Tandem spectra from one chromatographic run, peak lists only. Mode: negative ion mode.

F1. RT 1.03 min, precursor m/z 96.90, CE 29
52.70 <19>
96.73 <999>

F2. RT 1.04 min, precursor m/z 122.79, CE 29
59.71 <39>
77.58 <41>
79.91 <30>
93.85 <46>
103.96 <48>
104.98 <13>
113.41 <40>
122.82 <999>

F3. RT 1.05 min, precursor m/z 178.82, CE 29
88.85 <30>
118.81 <32>
134.70 <999>
142.92 <47>
160.83 <95>

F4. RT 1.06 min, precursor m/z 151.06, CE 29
99.82 <41>
150.81 <999>

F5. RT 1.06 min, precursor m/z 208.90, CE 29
190.96 <999>
208.76 <875>

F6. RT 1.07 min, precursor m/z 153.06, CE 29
50.66 <160>
51.73 <327>
99.76 <89>
100.86 <71>
109.01 <14>
132.91 <12>
152.89 <999>

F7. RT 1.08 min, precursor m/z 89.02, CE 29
87.78 <105>
88.73 <999>

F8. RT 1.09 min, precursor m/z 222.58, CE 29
160.85 <33>
178.69 <999>
191.00 <119>
204.96 <98>
208.98 <132>
222.79 <159>

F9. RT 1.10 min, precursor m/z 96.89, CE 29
52.77 <27>
96.71 <999>

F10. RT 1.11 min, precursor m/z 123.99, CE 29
61.64 <999>
78.97 <105>
79.63 <617>
103.80 <25>
104.75 <44>
105.76 <25>
123.89 <148>

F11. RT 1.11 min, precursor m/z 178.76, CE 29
88.86 <23>
118.97 <26>
134.76 <999>
142.95 <26>
161.00 <112>

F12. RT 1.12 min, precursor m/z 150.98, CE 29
58.74 <18>
88.81 <11>
99.00 <15>
99.89 <163>
107.03 <13>
118.92 <20>
121.94 <49>
122.85 <11>
123.96 <10>
130.87 <22>
131.70 <15>
132.94 <46>
135.86 <30>
150.90 <999>

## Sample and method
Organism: Nicotiana tabacum
Method: LC-MS negative ion mode, Thermo LTQ
Material: leaf
Strain: White Burley
Project: M-CMV infected Nicotiana tabacum
Accession: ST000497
